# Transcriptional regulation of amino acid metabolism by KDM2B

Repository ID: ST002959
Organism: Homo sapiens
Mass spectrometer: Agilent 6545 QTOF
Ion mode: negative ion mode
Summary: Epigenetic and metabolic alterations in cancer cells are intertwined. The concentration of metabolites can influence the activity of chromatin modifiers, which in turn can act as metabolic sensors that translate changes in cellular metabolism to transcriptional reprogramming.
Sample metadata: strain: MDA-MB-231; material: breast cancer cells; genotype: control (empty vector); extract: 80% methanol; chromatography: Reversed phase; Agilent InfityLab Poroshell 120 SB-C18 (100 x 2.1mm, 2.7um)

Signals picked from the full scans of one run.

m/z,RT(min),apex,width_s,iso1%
370.9957,14.84,5.2e4,6,-
220.0294,14.85,4.5e5,387,-
507.0083,14.85,9.7e4,21,-
162.9814,14.85,5.6e4,9,-
221.0258,14.86,4.7e5,290,-
216.0377,14.86,3.2e5,436,-
319.0647,14.86,2.0e5,293,-
535.0212,14.86,9.2e4,10,-
631.0221,14.86,8.3e4,74,-
343.2124,14.86,8.2e4,11,-
545.0238,14.86,8.2e4,4,-
595.0398,14.86,7.2e4,16,-
639.0270,14.86,6.1e4,14,-
649.0102,14.86,5.7e4,17,-
284.9996,14.86,4.8e4,200,-
481.1295,14.87,4.5e5,5,33
605.0055,14.87,1.2e5,89,-
333.0773,14.87,1.1e5,7,-
651.0274,14.89,1.3e5,75,-
637.0095,14.89,1.2e5,62,-
679.0612,14.89,7.9e4,6,-
761.0231,14.89,4.8e4,15,-
463.0009,14.90,7.1e4,17,-
511.0004,14.90,8.4e4,37,-
571.0206,14.90,7.7e4,15,-
367.0024,14.90,5.7e4,154,-
365.0661,14.91,4.2e5,4,23
234.0450,14.91,2.2e5,299,-
577.0109,14.91,8.1e4,28,-
535.0007,14.91,7.7e4,3,-
675.0487,14.91,7.2e4,70,-
396.9917,14.91,5.4e4,24,-
296.6168,14.91,5.0e4,22,-
279.0530,14.92,4.8e4,17,-
513.0167,14.93,1.0e5,39,-
599.0335,14.93,9.6e4,12,-
500.9987,14.93,8.5e4,5,-
502.9950,14.93,8.5e4,5,-
541.0105,14.93,7.8e4,12,-
623.0365,14.93,5.8e4,5,-
287.1214,14.94,2.7e5,6,-
415.0792,14.94,6.1e4,3,-
393.0989,14.95,1.5e5,4,23
647.0534,14.95,9.1e4,9,-
535.0212,14.95,8.7e4,5,-
497.0232,14.95,8.0e4,9,-
663.0279,14.95,7.5e4,49,-
374.9895,14.95,4.9e4,18,-
313.0785,14.96,1.3e5,21,-
239.0667,14.96,8.8e4,4,-
543.0086,14.96,7.6e4,4,-
188.0388,14.98,9.9e4,249,-
475.0197,14.98,7.7e4,7,-
434.9885,14.98,7.2e4,15,-
458.9895,14.98,5.3e4,13,-
286.9964,14.98,5.3e4,5,-
729.0184,14.98,4.9e4,6,-
647.0143,14.99,7.5e4,6,-
163.0387,14.99,5.8e4,13,-
422.3279,15.00,7.2e4,5,-
533.0050,15.01,8.7e4,13,-
465.0168,15.01,8.4e4,35,-
173.0447,15.01,6.9e4,10,-
635.0130,15.01,6.3e4,32,-
697.0513,15.02,1.0e5,47,-
711.0292,15.02,7.6e4,68,-
377.2568,15.02,7.0e4,5,-
509.0043,15.02,6.5e4,8,-
639.0272,15.02,6.1e4,41,-
571.0197,15.03,8.0e4,11,-
603.0079,15.03,5.6e4,12,-
357.2287,15.03,4.8e4,8,-
285.2072,15.03,9.6e4,5,-
507.0081,15.03,7.8e4,15,-
531.0263,15.04,9.9e4,12,-
250.0572,15.04,9.3e4,158,-
230.0536,15.04,9.2e4,222,-
501.0355,15.04,7.2e4,12,-
645.0403,15.04,6.4e4,56,-
553.0288,15.04,6.2e4,5,-
333.0183,15.04,5.8e4,22,-
315.1814,15.04,5.4e4,12,-
641.0250,15.05,6.6e4,70,-
679.0615,15.05,6.5e4,8,-
743.0347,15.05,6.4e4,37,-
350.0523,15.05,6.2e4,122,-
557.0043,15.05,6.1e4,6,-
599.0135,15.06,9.2e4,49,-
535.0212,15.06,7.9e4,4,-
287.2229,15.06,7.2e4,5,-
625.0333,15.06,6.1e4,4,-
673.0317,15.06,6.1e4,19,-
677.0447,15.06,5.8e4,56,-
185.0059,15.06,4.9e4,18,-
621.0386,15.07,6.0e4,23,-
451.2332,15.08,8.8e4,4,31
695.0335,15.08,5.8e4,46,-
423.1110,15.10,1.7e5,5,23
315.2542,15.10,8.5e4,10,-
557.0229,15.10,7.4e4,9,-
601.3243,15.10,6.8e4,5,31
100.9321,15.10,6.3e4,9,-
286.9964,15.10,4.9e4,3,-
345.1686,15.11,2.5e5,5,21
497.0048,15.11,8.4e4,23,-
285.1262,15.12,2.3e5,7,18
130.0160,15.12,1.4e5,51,-
593.0239,15.12,7.9e4,21,-
595.0202,15.12,7.6e4,13,-
443.0145,15.12,6.2e4,38,-
381.2324,15.12,5.7e4,19,-
215.1647,15.13,3.2e5,4,15
483.1089,15.13,9.8e4,4,-
251.0535,15.13,8.1e4,105,-
249.1527,15.13,7.8e4,19,-
343.2124,15.14,4.0e5,4,17
733.0299,15.14,8.5e4,67,-
747.0461,15.14,8.2e4,35,-
647.0541,15.14,8.1e4,6,-
499.0023,15.14,7.3e4,10,-
533.0225,15.14,7.3e4,7,-
679.0207,15.14,6.8e4,7,-
471.0068,15.14,6.3e4,8,-
160.9346,15.14,5.8e4,7,-
649.0317,15.14,5.5e4,9,-
757.0508,15.14,5.3e4,46,-
643.0202,15.14,5.3e4,4,-
269.2123,15.14,5.1e4,8,-
353.1794,15.15,6.7e4,9,-
233.1544,15.16,4.7e5,5,17
174.0231,15.16,2.3e5,344,-
243.1961,15.16,1.9e5,4,-
206.9398,15.16,6.0e4,158,-
341.1793,15.17,1.4e5,8,21
466.9943,15.17,7.2e4,6,-
162.9814,15.17,6.4e4,9,-
719.0107,15.17,6.0e4,47,-
775.0405,15.17,5.7e4,49,-
761.0621,15.17,5.6e4,10,-
461.0807,15.19,2.6e5,5,29
509.0042,15.19,5.7e4,5,-
184.9831,15.19,5.2e4,4,-
739.0588,15.19,4.7e4,33,-
493.0903,15.20,2.7e5,4,32
447.0845,15.20,2.3e5,4,24
525.0290,15.20,1.9e5,4,32
179.0134,15.20,9.4e4,71,-
467.0135,15.20,6.2e4,4,-
643.0429,15.20,6.2e4,8,-
851.2141,15.20,5.3e4,2,65
638.6605,15.20,4.7e4,3,-
422.3278,15.21,1.7e5,5,31
647.0132,15.21,7.5e4,3,-
577.0104,15.21,7.4e4,15,-
511.0196,15.21,6.7e4,4,-
557.0232,15.21,6.1e4,29,-
649.0096,15.21,5.9e4,9,-
635.0543,15.21,5.1e4,4,-
385.0104,15.21,4.9e4,5,-
194.0295,15.21,4.9e4,80,-
483.0077,15.22,7.7e4,26,-
540.9929,15.22,6.6e4,7,-
545.0041,15.22,6.0e4,3,-
116.0704,15.22,5.2e4,8,-
653.0446,15.22,4.8e4,11,-
279.0533,15.22,5.3e4,18,-
489.0168,15.23,6.3e4,7,-
346.0568,15.23,5.4e4,281,-
595.0198,15.24,6.5e4,7,-
521.0051,15.24,6.0e4,22,-
500.9987,15.24,5.5e4,4,-
351.1844,15.26,6.7e4,6,-
227.1647,15.26,6.4e4,5,-
116.0339,15.26,5.3e4,22,-
231.0498,15.27,3.5e5,302,-
635.0132,15.27,5.9e4,4,-
241.1808,15.27,5.9e4,5,-
541.0106,15.27,5.4e4,14,-
701.0237,15.28,9.5e4,59,-
283.1912,15.28,9.3e4,5,-
535.0211,15.28,7.9e4,12,-
545.0240,15.28,6.6e4,4,-
563.0144,15.28,6.6e4,36,-
499.0209,15.28,6.1e4,4,-
543.0276,15.28,5.9e4,7,-
453.0178,15.28,5.8e4,8,-
301.0119,15.28,5.2e4,18,-
683.0343,15.29,1.1e5,61,22
469.0300,15.29,8.2e4,16,-
589.0305,15.29,7.6e4,6,-
527.0131,15.29,7.2e4,32,-
515.0146,15.29,7.0e4,34,-
825.0372,15.29,6.6e4,15,-
423.1235,15.29,6.4e4,4,-
707.0550,15.29,6.3e4,4,-
431.0146,15.29,6.0e4,23,-
461.0053,15.29,6.0e4,17,-
761.0258,15.29,5.2e4,11,-
442.9950,15.29,5.0e4,10,-
765.0359,15.30,6.8e4,60,-
533.0225,15.30,6.7e4,5,-
565.0103,15.30,6.5e4,38,-
584.9988,15.30,5.7e4,16,-
649.0315,15.30,5.0e4,8,-
669.0171,15.31,9.0e4,64,-
611.0128,15.31,7.7e4,5,-
725.0448,15.31,6.0e4,12,-
467.0135,15.31,5.9e4,17,-
745.0284,15.31,5.7e4,14,-
709.0504,15.31,5.2e4,10,-
247.1704,15.32,9.6e4,5,-
547.0009,15.32,6.8e4,10,-
687.0058,15.32,6.4e4,64,-
499.0024,15.32,6.1e4,12,-
779.0524,15.32,6.0e4,48,-
645.0395,15.32,5.9e4,24,-
557.0031,15.32,5.8e4,5,-
471.0078,15.32,4.8e4,32,-
715.0390,15.33,1.0e5,55,-
509.0044,15.33,6.0e4,3,-
327.2182,15.34,5.5e4,10,-
589.0099,15.34,5.3e4,6,-
498.2895,15.37,1.7e5,5,37
579.0269,15.37,7.0e4,5,-
679.0622,15.37,5.8e4,14,-
488.9978,15.37,4.8e4,11,-
409.1088,15.37,6.9e4,5,-
729.0561,15.37,6.8e4,15,-
553.0297,15.37,5.4e4,5,-
499.0206,15.37,5.0e4,5,-
603.0275,15.37,4.9e4,15,-
547.0210,15.38,6.7e4,8,-
497.0237,15.38,6.2e4,14,-
545.0233,15.38,5.9e4,11,-
611.0347,15.38,5.1e4,11,-
653.0458,15.38,4.9e4,9,-
615.0072,15.39,6.4e4,8,-
679.0214,15.40,7.4e4,11,-
252.9671,15.41,6.8e4,190,-
539.0140,15.41,6.0e4,12,-
507.0078,15.41,6.0e4,21,-
435.0078,15.41,5.5e4,85,-
761.0597,15.41,5.1e4,9,-
269.1317,15.42,2.0e5,8,17
793.0318,15.42,6.5e4,20,-
540.9930,15.42,5.6e4,15,-
681.0157,15.42,5.5e4,61,-
333.0182,15.42,5.4e4,10,-
647.0545,15.42,4.8e4,5,-
553.0107,15.43,6.2e4,20,-
589.0305,15.43,5.2e4,8,-
422.3278,15.44,2.8e5,5,34
595.0201,15.44,5.3e4,8,-
463.0215,15.44,5.1e4,36,-
654.9986,15.44,4.9e4,52,-
313.2388,15.45,1.9e5,25,-
236.0410,15.45,1.4e5,164,-
761.0254,15.45,5.7e4,34,-
415.0213,15.45,4.9e4,18,-
448.3062,15.47,1.4e5,3,24
251.9690,15.47,8.2e4,76,-
617.0039,15.47,5.5e4,9,-
267.1605,15.47,5.4e4,5,-
635.0134,15.47,5.0e4,39,-
317.2507,15.48,9.8e4,18,-
797.0421,15.48,6.7e4,41,-
579.0271,15.48,6.6e4,7,-
389.2549,15.48,5.1e4,5,-
545.0041,15.50,5.3e4,11,-
500.9987,15.50,5.1e4,5,-
441.0974,15.51,1.9e5,5,28
173.0447,15.51,6.0e4,4,-
593.0231,15.51,4.7e4,13,-
305.1876,15.52,2.2e5,5,20
401.1636,15.52,1.4e5,18,23
262.1814,15.52,8.2e4,4,-
571.0201,15.52,5.7e4,25,-
255.2327,15.53,4.7e5,21,19
453.2858,15.53,2.3e5,3,29
649.0315,15.53,4.8e4,6,-
251.1320,15.54,1.0e5,4,-
407.2804,15.54,9.7e4,4,-
301.2387,15.54,9.5e4,20,19
355.1947,15.54,8.2e4,12,-
543.0272,15.54,4.8e4,3,-
453.0981,15.55,1.1e5,9,-
617.0245,15.55,5.4e4,8,-
589.0105,15.57,5.4e4,12,-
611.0136,15.57,5.3e4,16,-
241.1808,15.58,6.0e4,5,-
533.0052,15.58,5.2e4,8,-
551.0333,15.59,5.5e4,11,-
561.0179,15.59,4.9e4,11,-
751.0193,15.60,7.2e4,48,-
615.0078,15.61,5.3e4,9,-
833.0241,15.62,6.1e4,5,-
321.2187,15.62,5.3e4,4,-
498.2896,15.63,5.4e4,4,-
759.0458,15.63,5.0e4,13,-
409.0931,15.64,1.2e5,4,-
579.0274,15.64,5.2e4,5,-
315.2543,15.65,1.5e5,5,22
807.0481,15.65,5.3e4,54,-
559.0208,15.65,4.9e4,18,-
102.9474,15.66,1.3e5,9,-
341.1790,15.67,3.2e5,5,20
343.1612,15.67,9.2e4,4,-
173.0269,15.67,8.2e4,22,-
192.0337,15.67,8.1e4,217,-
148.0266,15.67,6.7e4,196,-
897.0345,15.67,5.2e4,49,-
843.0272,15.67,5.1e4,38,-
773.0248,15.67,4.9e4,5,-
234.1859,15.68,1.4e5,5,-
373.1742,15.68,6.9e4,4,-
368.1831,15.68,6.1e4,4,-
385.0107,15.68,5.0e4,24,-
545.0245,15.68,4.8e4,8,-
783.0257,15.70,6.2e4,42,-
357.2287,15.70,5.1e4,4,-
613.0095,15.71,5.0e4,4,-
731.0112,15.71,4.8e4,34,-
595.0208,15.71,4.7e4,36,-
287.2228,15.72,2.3e5,7,16
829.0498,15.72,5.9e4,52,-
811.0597,15.72,5.5e4,27,-
615.0078,15.72,4.8e4,19,-
277.0500,15.73,3.7e5,111,-
793.0318,15.73,4.9e4,6,-
259.0490,15.76,7.0e4,5,-
873.0520,15.76,4.8e4,10,-
257.2119,15.78,1.2e5,5,-
777.0353,15.78,4.7e4,40,-
801.0161,15.79,5.3e4,30,-
459.0637,15.80,2.3e5,4,29
251.0536,15.80,8.1e4,20,-
815.0325,15.80,7.4e4,20,-
229.1808,15.81,2.8e5,4,17
293.1793,15.85,8.1e4,7,-
470.0887,15.86,2.4e5,4,26
349.1806,15.87,7.3e4,3,-
348.1839,15.87,5.1e4,3,-
343.2123,15.88,6.2e4,7,-
291.1604,15.89,2.7e5,7,19
173.0447,15.92,6.9e4,6,-
357.1744,15.92,5.6e4,6,-
241.1807,15.93,1.6e5,4,-
461.3134,15.93,5.8e4,4,-
259.0490,15.94,7.2e4,6,-
847.0379,15.94,5.9e4,45,-
769.0092,15.95,5.7e4,7,-
450.3593,15.96,1.0e5,5,31
315.2543,15.98,2.3e5,5,19
329.2332,15.98,7.0e4,12,-
294.0642,15.98,5.2e4,176,-
583.0395,15.99,5.4e4,13,-
337.1997,16.00,6.7e4,5,-
415.1430,16.00,4.8e4,4,-
259.0489,16.02,7.8e4,9,-
327.2183,16.02,5.8e4,6,-
250.0568,16.03,8.9e4,51,-
545.1245,16.03,7.5e4,9,34
291.1604,16.03,2.9e5,6,21
251.0535,16.03,8.7e4,49,-
193.0298,16.03,7.4e4,224,-
879.0453,16.03,4.8e4,49,-
285.2069,16.04,4.8e5,4,16
283.1370,16.04,6.6e4,15,-
729.0190,16.07,4.8e4,20,-
207.0458,16.08,8.7e4,222,-
173.0269,16.08,7.3e4,15,-
313.2387,16.09,1.2e5,13,-
865.0287,16.09,6.1e4,27,-
270.2153,16.10,1.0e5,3,-
130.0159,16.11,1.4e5,26,-
439.1180,16.12,3.4e5,4,26
545.4174,16.12,5.1e4,6,-
102.9553,16.14,1.6e5,39,-
343.2484,16.14,5.6e4,15,-
274.0614,16.15,1.3e5,254,-
206.0498,16.15,8.8e4,199,-
517.1297,16.15,7.0e4,4,-
246.1857,16.18,1.3e5,4,-
179.0138,16.18,8.1e4,19,-
450.3592,16.19,1.5e5,5,29
371.2443,16.19,1.2e5,4,23
381.1138,16.19,7.0e4,3,32
229.1808,16.21,5.4e4,4,-
259.0488,16.22,8.0e4,10,-
409.1086,16.22,7.0e4,4,-
287.2229,16.24,1.8e5,6,25
160.9344,16.24,5.3e4,7,-
427.0989,16.25,3.2e5,4,29
473.1034,16.25,8.2e4,3,34
349.0127,16.25,6.0e4,39,-
546.1186,16.26,6.6e4,5,33
194.9235,16.28,1.2e5,14,-
517.1300,16.31,9.5e4,7,37
290.0695,16.31,9.3e4,193,-
315.2172,16.32,6.4e4,3,-
